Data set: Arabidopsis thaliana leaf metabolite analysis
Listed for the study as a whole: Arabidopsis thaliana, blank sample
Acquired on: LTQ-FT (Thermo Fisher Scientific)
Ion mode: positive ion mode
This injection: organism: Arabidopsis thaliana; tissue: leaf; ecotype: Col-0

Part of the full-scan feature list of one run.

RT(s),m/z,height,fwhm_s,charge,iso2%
2583,1124.771,1.1e4,10,-,-
2588,861.497,2.6e4,20,-,-
2589,954.577,9.4e3,5,-,-
2589,856.541,2.1e4,8,-,-
2591,249.206,2.8e4,5,-,-
2591,611.287,1.7e4,17,-,-
2592,1279.710,2.0e4,9,-,-
2594,249.206,3.0e4,8,-,-
2596,540.947,2.1e4,9,-,-
2597,1109.661,1.4e4,13,-,-
2598,236.184,3.2e4,6,-,-
2599,863.477,2.2e4,11,-,-
2599,488.271,2.0e4,15,-,-
2600,540.612,2.8e4,9,-,-
2601,1141.659,1.5e4,13,-,-
2602,1101.644,1.1e4,8,-,-
2603,747.394,1.4e4,8,-,-
2605,847.481,3.7e4,13,1,-
2605,609.263,1.1e4,6,-,-
2606,378.039,1.5e4,13,-,-
2606,735.393,1.4e4,15,-,-
2607,236.184,2.7e4,10,-,-
2607,1256.530,1.6e4,4,-,-
2609,891.470,1.3e4,11,-,-
2609,613.465,8.6e3,8,-,-
2609,311.997,1.4e4,4,-,-
2609,643.587,1.1e4,5,-,-
2610,629.405,2.2e4,6,-,-
2611,809.467,3.4e4,6,-,-
2615,957.624,1.7e4,7,-,-
2618,309.004,2.1e4,35,-,-
2618,377.041,2.3e4,69,-,-
2620,666.603,1.5e4,8,-,-
2629,959.532,1.9e4,28,-,-
2631,611.287,1.5e4,15,-,-
2633,747.393,2.1e4,11,-,-
2636,308.003,1.9e4,12,-,-
2639,858.521,4.5e4,9,1,-
2639,613.465,1.7e4,7,-,-
2640,891.471,4.3e4,8,-,-
2641,858.541,1.5e4,6,-,-
2642,643.588,1.7e4,15,-,-
2643,886.518,1.4e4,5,-,-
2643,1120.728,1.3e4,13,-,-
2645,1279.707,2.3e4,28,-,-
2646,962.581,2.3e4,22,-,-
2646,310.000,2.1e4,14,-,-
2646,960.533,1.2e4,9,-,-
2647,311.001,2.3e4,17,-,-
2648,378.039,1.7e4,33,-,-
2649,1278.704,2.6e4,9,-,-
2650,955.579,1.6e4,29,-,-
2655,858.521,2.1e4,7,-,-
2655,1125.632,1.7e4,55,-,-
2655,609.264,1.4e4,14,-,-
2658,540.612,2.0e4,10,-,-
2658,613.465,1.3e4,7,-,-
2660,886.517,3.1e4,5,-,-
2660,847.482,2.6e4,15,-,-
2663,1141.660,1.9e4,25,-,-
2664,236.184,3.4e4,14,-,-
2665,1425.353,2.2e4,9,-,-
2666,837.461,1.2e4,6,-,-
2666,379.039,2.4e4,16,-,-
2667,609.264,1.7e4,11,-,-
2671,377.042,2.4e4,15,-,-
2671,311.001,2.0e4,28,-,-
2671,376.042,1.7e4,11,-,-
2675,607.265,2.7e4,15,-,-
2676,868.506,3.5e4,9,-,-
2676,236.184,3.1e4,11,-,-
2676,858.522,3.0e4,10,-,-
2676,545.348,2.4e4,10,-,-
2677,815.455,2.7e4,6,-,-
2677,613.467,1.4e4,15,-,-
2679,861.439,2.7e4,10,-,-
2680,661.430,2.3e4,6,-,-
2681,810.498,2.4e4,4,-,-
2681,891.510,1.9e4,6,-,-
2681,886.516,1.9e4,7,-,-
2681,828.510,1.8e4,4,-,-
2685,643.588,2.9e4,20,-,-
2685,1101.643,1.5e4,16,-,-
2686,854.526,4.5e4,13,-,-
2686,1011.513,2.1e4,14,-,-
2686,859.508,1.1e4,7,-,-
2688,379.039,2.3e4,9,-,-
2690,376.041,1.6e4,8,-,-
2691,611.287,2.6e4,20,-,-
2692,236.184,3.4e4,24,-,-
2692,311.001,2.1e4,9,-,-
2692,378.039,1.8e4,11,-,-
2694,1280.214,1.7e4,8,-,-
2695,666.604,3.4e4,34,-,-
2697,1255.534,4.2e4,84,1,-
2697,954.577,3.4e4,61,1,-
2697,864.479,2.2e4,13,-,-
2699,380.032,4.4e4,62,-,-
2699,1279.207,4.0e4,13,2,-
2699,953.440,2.7e4,9,-,-
2700,488.773,2.7e4,22,-,-
2701,957.624,3.4e4,38,-,-
2703,613.466,1.3e4,7,-,-
2704,775.535,1.5e4,14,-,-
2705,858.522,3.2e4,11,-,-
2705,828.510,1.8e4,4,-,-
2706,236.184,2.6e4,9,-,-
2710,976.548,4.1e4,18,-,-
2710,610.293,1.5e4,6,-,-
2711,877.493,3.4e4,8,-,-
2711,907.502,2.3e4,7,-,-
2711,960.535,1.3e4,17,-,-
2712,1022.545,3.8e4,13,-,-
2712,834.470,3.0e4,14,-,-
2713,1425.355,4.0e4,27,-,-
2713,235.178,2.7e4,14,-,-
2713,962.581,2.0e4,13,-,-
2714,307.996,1.7e4,14,-,-
2715,1011.514,2.6e4,12,-,-
2715,615.489,2.4e4,39,-,-
2715,828.510,2.1e4,5,-,-
2716,1141.662,1.7e4,7,-,-
2717,959.532,2.9e4,38,-,-
2720,1278.706,3.3e4,14,-,-
2720,631.421,2.7e4,10,-,-
2722,953.427,2.9e4,6,-,-
2722,613.409,2.6e4,7,-,-
2722,793.474,2.1e4,8,-,-
2723,310.000,2.5e4,7,-,-
2723,1426.359,2.5e4,15,-,-
2723,379.039,1.9e4,14,-,-
2724,891.508,3.0e4,12,-,-
2724,309.004,2.9e4,19,-,-
2724,376.041,2.3e4,27,-,-
2724,1280.208,1.7e4,9,-,-
2725,1425.856,3.8e4,68,-,-
2725,1125.632,1.7e4,24,-,-
2729,1424.853,2.3e4,8,-,-
2731,309.993,1.5e4,5,-,-
2732,868.506,3.1e4,6,-,-
2732,1426.357,2.1e4,11,-,-
2732,955.579,1.5e4,26,-,-
2732,841.514,4.6e4,8,-,-
2733,845.437,1.9e4,11,-,-
2737,1011.512,2.8e4,9,-,-
2737,861.460,2.2e4,23,-,-
2738,1127.690,1.8e4,16,-,-
2739,959.532,3.3e4,23,-,-
2739,1279.708,3.1e4,23,-,-
2740,666.604,2.4e4,14,-,-
2741,311.001,2.4e4,18,-,-
2742,919.503,4.3e4,13,-,-
2742,954.577,2.2e4,33,-,-
2744,907.503,2.2e4,9,-,-
2745,920.506,3.1e4,11,-,-
2745,962.580,2.0e4,14,-,-
2746,924.501,2.5e4,33,-,-
2746,775.424,2.3e4,7,-,-
2746,896.507,1.7e4,12,-,-
2748,960.535,2.0e4,27,-,-
2748,1221.988,1.5e4,11,-,-
2750,1278.704,2.9e4,14,-,-
2751,761.408,2.5e4,9,-,-
2751,861.497,2.4e4,10,-,-
2751,847.482,3.8e4,15,-,-
2751,611.287,3.2e4,32,-,-
2752,870.557,2.0e4,13,-,-
2753,892.511,3.0e4,15,-,-
2753,1256.533,2.2e4,14,-,-
2754,1101.189,2.2e4,9,-,-
2754,377.041,1.3e4,7,-,-
2759,811.418,3.5e4,11,-,-
2759,877.517,3.3e4,8,-,-
2760,815.428,2.2e4,19,-,-
2760,607.266,2.8e4,17,-,-
2760,896.505,2.8e4,10,-,-
2760,609.264,2.1e4,50,-,-
2761,953.440,3.1e4,14,-,-
2761,1011.515,2.4e4,6,-,-
2761,831.448,2.0e4,17,-,-
2761,666.603,1.8e4,14,-,-
2766,831.429,3.8e4,15,-,-
2766,845.466,3.1e4,21,-,-
2766,376.041,1.6e4,5,-,-
2768,976.547,1.7e4,6,-,-
2769,861.461,3.2e4,12,-,-
2769,1022.545,2.2e4,19,-,-
2769,810.432,1.7e4,12,-,-
2770,236.184,2.6e4,6,-,-
2770,1256.534,2.0e4,10,-,-
2771,921.462,4.0e4,5,-,-
2771,900.532,3.8e4,10,1,-
2771,235.177,1.9e4,25,-,-
2771,307.995,9.4e3,7,-,-
2775,811.419,4.0e4,13,-,-
2775,377.042,2.3e4,8,-,-
2776,761.409,2.1e4,8,-,-
2777,1109.662,1.8e4,11,-,-
2778,310.000,2.8e4,5,-,-
2779,959.532,1.7e4,7,-,-
2779,378.039,1.1e4,10,-,-
2779,895.503,4.0e4,38,-,-
2779,666.604,2.8e4,5,-,-
2781,1127.692,2.0e4,6,-,-
2782,896.506,1.9e4,20,-,-
2783,892.511,3.9e4,27,-,-
2783,1255.531,3.0e4,22,-,-
2783,954.579,1.1e4,7,-,-
2784,1119.726,2.0e4,9,-,-
2784,377.041,1.4e4,4,-,-
2785,900.531,2.6e4,5,-,-
2785,859.483,1.3e4,4,-,-
2786,309.992,9.7e3,13,-,-
2788,834.469,2.9e4,5,-,-
2788,875.513,2.2e4,7,-,-
2791,833.466,4.1e4,11,-,-
2793,761.408,4.0e4,9,-,-
2796,311.001,1.9e4,18,-,-
2796,842.526,1.9e4,7,-,-
2797,953.440,3.1e4,14,-,-
2797,1126.628,1.4e4,5,-,-
2798,921.483,2.5e4,6,-,-
2798,379.038,2.2e4,33,-,-
2799,933.482,4.6e4,6,-,-
2800,377.042,1.3e4,4,-,-
2803,845.467,4.3e4,14,-,-
2803,751.426,1.7e4,6,-,-
2804,831.449,1.7e4,14,-,-
2804,307.996,1.1e4,5,-,-
2805,831.429,4.2e4,10,-,-
2805,900.534,2.9e4,4,-,-
2805,921.463,2.0e4,8,-,-
2806,868.542,2.6e4,7,-,-
2807,1256.533,1.3e4,5,-,-
2807,1127.691,2.1e4,13,-,-
2808,870.522,2.9e4,5,-,-
2809,347.219,2.8e4,8,-,-
2810,846.470,2.0e4,24,-,-
2811,236.184,3.4e4,16,-,-
2811,610.268,1.5e4,20,-,-
2812,271.188,1.8e4,17,-,-
2813,843.450,4.1e4,10,-,-
2814,308.003,2.5e4,5,-,-
2814,311.001,2.4e4,14,-,-
2814,921.482,1.4e4,6,-,-
2814,1125.744,9.8e3,7,-,-
2817,236.184,3.5e4,11,-,-
2817,666.604,2.0e4,14,-,-
2817,1121.640,1.8e4,13,-,-
2821,879.499,2.0e4,10,-,-
2821,1109.661,1.6e4,11,-,-
2822,843.487,3.0e4,16,-,-
2823,935.535,2.1e4,12,-,-
2824,611.287,2.9e4,5,-,-
2824,1127.695,2.2e4,14,-,-
2824,377.041,2.2e4,15,-,-
2825,831.430,4.2e4,10,1,-
2825,861.498,3.4e4,7,1,-
2825,1125.632,2.2e4,25,-,-
2829,1081.611,2.2e4,18,-,-
2830,845.465,3.8e4,14,-,-
2830,380.032,3.5e4,59,-,-
2830,955.617,1.2e4,5,-,-
2834,311.001,1.9e4,21,-,-
2835,1121.641,2.7e4,8,1,-
2836,960.572,1.4e4,5,-,-
2837,842.526,2.3e4,8,-,-
2837,271.188,1.5e4,11,-,-
2838,236.184,3.3e4,13,-,-
2839,1109.664,1.7e4,8,-,-
2839,891.452,1.6e4,6,-,-
2841,923.535,1.5e4,13,-,-
2842,847.378,1.7e4,16,-,-
2843,935.537,1.5e4,7,-,-
2846,310.000,2.4e4,14,-,-
2846,809.465,1.8e4,5,-,-
2846,377.041,1.7e4,26,-,-
2846,610.293,1.7e4,9,-,-
2847,845.466,3.7e4,11,-,-
2848,875.515,3.1e4,14,-,-
2848,817.470,3.0e4,6,-,-
2848,905.525,2.0e4,20,-,-
2850,843.449,3.8e4,10,1,-
2852,609.264,2.0e4,55,-,-
2856,1255.531,2.0e4,41,-,-
2856,938.517,1.9e4,10,-,-
2856,235.178,1.8e4,35,-,-
2857,951.530,2.3e4,17,-,-
2857,966.512,1.7e4,12,-,-
2860,965.508,3.9e4,21,-,-
2860,838.531,2.5e4,18,-,-
2861,933.518,3.4e4,15,-,-
2861,379.038,1.5e4,5,-,-
2862,923.535,1.8e4,17,-,-
2863,1121.641,2.7e4,3,-,-
2864,961.514,3.2e4,14,1,-
2864,817.461,2.1e4,7,-,-
2865,870.522,1.4e4,5,-,-
2866,861.498,2.9e4,7,-,-
2867,845.465,3.5e4,16,-,-
2867,1127.691,1.4e4,7,-,-
2868,666.603,2.2e4,11,-,-
2868,271.188,1.5e4,17,-,-
2870,905.523,3.2e4,13,1,-
2870,789.439,2.1e4,5,-,-
2870,1119.725,1.9e4,28,-,-
2872,889.494,1.5e4,5,-,-
2875,953.446,4.7e4,8,-,-
2875,937.514,3.4e4,17,-,-
2876,797.389,2.6e4,6,-,-
2877,311.995,4.4e4,9,-,-
2877,798.499,2.3e4,11,-,-
2878,817.437,3.2e4,6,-,-
2882,797.360,2.0e4,6,-,-
2883,1152.491,4.6e4,12,-,-
2883,849.386,4.0e4,14,-,-
2885,933.518,4.5e4,23,-,-
2885,797.495,4.4e4,16,-,-
2887,797.388,1.2e4,5,-,-
2888,1197.643,2.2e4,9,-,-
2892,1121.643,2.2e4,11,-,-
2893,959.571,2.0e4,6,-,-
2893,797.473,1.4e4,7,-,-
2894,1125.632,1.6e4,5,-,-
2899,844.457,1.1e4,9,-,-
2902,838.532,4.3e4,4,-,-
2902,859.460,3.1e4,13,-,-
2902,1081.611,2.8e4,16,-,-
2904,1255.529,1.0e4,5,-,-
2905,611.287,3.5e4,16,-,-
2905,311.001,2.0e4,39,-,-
2906,879.510,1.1e4,5,-,-
2910,811.418,3.4e4,22,-,-
2910,934.522,2.9e4,45,-,-
2910,379.039,2.0e4,12,-,-
2911,380.032,3.9e4,5,-,-
2912,881.412,2.3e4,4,-,-
2913,1121.639,2.1e4,8,-,-
2915,909.518,2.6e4,23,-,-
2916,376.042,2.1e4,12,-,-
2916,1119.727,2.1e4,7,-,-
2917,953.423,2.7e4,5,-,-
2918,938.517,2.6e4,33,-,-
2919,830.445,2.8e4,11,-,-
2919,611.287,1.7e4,8,-,-
2921,1103.700,3.0e4,8,-,-
2921,308.003,2.5e4,15,-,-
2922,1118.722,3.3e4,5,-,-
2922,1081.610,2.8e4,11,-,-
2923,937.514,4.2e4,52,-,-
2923,904.512,2.9e4,10,-,-
2923,1125.631,2.9e4,17,-,-
2923,807.489,2.8e4,8,-,-
2923,646.439,2.3e4,12,-,-
2923,881.413,2.1e4,10,-,-
2924,666.603,2.1e4,23,-,-
2925,613.410,2.2e4,15,-,-
2931,845.463,2.0e4,8,-,-
2931,310.001,1.8e4,10,-,-
2931,1082.615,1.6e4,5,-,-
2932,309.004,2.4e4,5,-,-
2934,1119.726,1.6e4,5,-,-
2935,609.292,3.9e4,19,-,-
2936,905.525,4.0e4,17,1,-
2936,889.491,1.9e4,9,-,-
2939,378.039,1.0e4,14,-,-
2940,1122.642,2.5e4,16,-,-
2940,939.603,2.0e4,17,-,-
2941,909.518,2.7e4,34,-,-
2944,1103.703,2.2e4,9,-,-
2950,1123.774,1.4e4,23,-,-
2950,311.998,9.1e3,8,-,-
2950,376.041,2.5e4,13,-,-
2950,377.041,1.9e4,13,-,-
2951,1081.610,2.3e4,30,-,-
2952,838.532,3.2e4,9,-,-
2952,841.471,2.2e4,14,-,-
2955,871.482,1.8e4,8,-,-
2955,379.038,1.4e4,11,-,-
2956,236.184,4.2e4,17,-,-
2960,307.996,7.7e3,11,-,-
2962,876.517,2.6e4,17,-,-
2962,1119.727,2.1e4,11,-,-
2962,859.459,1.1e4,5,-,-
2964,1103.702,1.7e4,13,-,-
2964,271.188,1.4e4,7,-,-
2966,311.001,2.6e4,16,-,-
2966,1127.691,2.0e4,23,-,-
2968,1121.642,2.7e4,23,-,-
2970,376.042,1.7e4,8,-,-
2970,847.482,1.7e4,6,-,-
2972,378.039,1.6e4,5,-,-
2972,1122.644,1.3e4,7,-,-
2973,903.508,3.9e4,10,-,-
2974,845.445,1.9e4,12,-,-
2975,824.516,2.7e4,12,-,-
2977,1123.775,1.7e4,30,-,-
2978,857.412,1.0e4,5,-,-
2979,309.993,1.3e4,16,-,-
2982,380.032,4.0e4,19,-,-
